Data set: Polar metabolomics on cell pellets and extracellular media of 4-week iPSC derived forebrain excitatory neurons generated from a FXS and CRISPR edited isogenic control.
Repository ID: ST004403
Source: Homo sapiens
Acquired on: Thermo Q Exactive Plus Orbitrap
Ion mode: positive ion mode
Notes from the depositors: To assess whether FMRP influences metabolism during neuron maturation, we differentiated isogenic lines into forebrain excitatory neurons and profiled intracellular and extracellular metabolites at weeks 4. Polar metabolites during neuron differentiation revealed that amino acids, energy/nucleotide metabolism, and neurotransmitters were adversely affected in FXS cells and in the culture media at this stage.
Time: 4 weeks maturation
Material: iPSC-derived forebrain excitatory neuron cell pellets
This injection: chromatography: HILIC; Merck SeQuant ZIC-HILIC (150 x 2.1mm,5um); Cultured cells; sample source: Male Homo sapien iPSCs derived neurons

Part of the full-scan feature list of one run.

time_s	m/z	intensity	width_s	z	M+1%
597	364.171	8.8e4	22	-	-
597	366.096	8.3e4	19	-	-
597	168.069	6.6e4	58	-	-
597	731.271	6.3e4	22	-	-
597	113.060	5.0e4	25	-	-
597	129.055	4.9e4	22	-	-
597	436.866	4.6e4	27	-	-
597	285.200	4.1e4	20	-	-
598	165.102	6.1e4	139	-	-
598	211.108	4.3e4	14	-	-
600	266.115	9.1e5	29	-	-
600	144.048	8.9e5	30	1	7
600	205.155	7.7e5	15	1	12
600	104.071	7.0e5	30	1	5
600	319.114	1.3e5	23	-	-
600	198.128	5.9e4	28	-	-
600	123.092	5.2e4	51	-	-
600	232.170	4.0e4	20	-	-
601	132.077	8.8e5	26	-	-
603	156.074	1.0e5	16	-	-
603	191.180	5.6e4	22	-	-
603	237.164	4.9e4	19	-	-
604	414.162	9.5e4	20	-	-
604	261.037	9.1e4	19	-	-
604	124.044	4.9e4	29	-	-
605	137.059	9.7e4	41	-	-
605	108.045	5.4e4	15	-	-
605	313.176	4.8e4	25	-	-
607	706.368	1.2e5	19	-	-
607	184.133	5.4e4	16	-	-
607	269.169	5.0e4	33	-	-
607	187.144	4.4e4	20	-	-
607	72.082	4.1e4	12	-	-
607	149.096	3.8e4	9	-	-
607	121.076	3.8e4	30	-	-
608	427.095	7.3e5	16	1	16
608	617.948	1.6e5	15	-	-
608	617.822	1.5e5	16	2	69
608	449.077	1.5e5	16	-	-
608	706.510	6.9e4	13	-	-
608	105.034	4.1e4	13	-	-
608	127.062	4.0e4	29	-	-
608	400.146	3.9e4	12	-	-
608	215.103	3.7e4	26	-	-
610	84.045	9.3e5	32	1	6
610	343.054	5.9e5	16	1	10
610	631.171	4.9e5	10	1	24
610	263.087	2.9e5	16	-	-
610	431.102	2.6e5	19	-	-
610	224.112	2.5e5	261	-	-
610	269.077	1.8e5	13	-	-
610	618.073	1.7e5	13	-	-
610	241.082	1.5e5	13	-	-
610	408.161	1.0e5	16	-	-
610	744.082	9.8e4	17	-	-
610	136.039	5.8e4	16	-	-
610	266.109	5.4e4	9	-	-
610	538.167	5.2e4	7	-	-
610	223.169	5.1e4	20	-	-
610	127.123	5.0e4	63	-	-
610	469.021	4.9e4	10	-	-
610	164.107	4.7e4	26	-	-
610	111.044	4.7e4	30	-	-
610	363.151	4.5e4	10	-	-
610	103.087	4.3e4	28	-	-
610	316.961	4.0e4	32	-	-
610	195.113	3.3e4	15	-	-
611	144.982	7.5e5	49	-	-
611	287.087	5.0e5	19	1	14
611	158.045	2.4e5	16	-	-
611	277.103	1.5e5	17	-	-
611	706.082	1.3e5	19	-	-
611	420.161	8.3e4	12	-	-
611	823.594	8.0e4	20	-	-
611	404.203	7.0e4	20	-	-
611	128.144	5.2e4	59	-	-
611	254.175	5.0e4	15	-	-
611	195.077	4.4e4	9	-	-
611	284.206	4.3e4	15	-	-
611	143.040	3.9e4	15	-	-
611	168.123	3.9e4	12	-	-
611	378.187	3.9e4	12	-	-
611	182.081	3.6e4	12	-	-
613	447.039	1.6e5	16	-	-
613	349.062	1.5e5	17	-	-
613	245.077	7.5e4	28	-	-
613	391.182	7.1e4	15	-	-
613	366.151	6.7e4	16	-	-
613	392.166	6.5e4	9	-	-
613	120.056	5.8e4	113	-	-
613	453.084	5.6e4	7	-	-
613	172.112	5.5e4	17	-	-
613	150.091	5.0e4	54	-	-
613	458.848	4.1e4	17	-	-
613	133.101	3.7e4	19	-	-
614	618.198	1.5e5	19	-	-
614	192.175	4.4e4	10	-	-
614	133.076	4.1e4	45	-	-
614	281.099	3.8e4	13	-	-
616	300.892	1.1e5	38	-	-
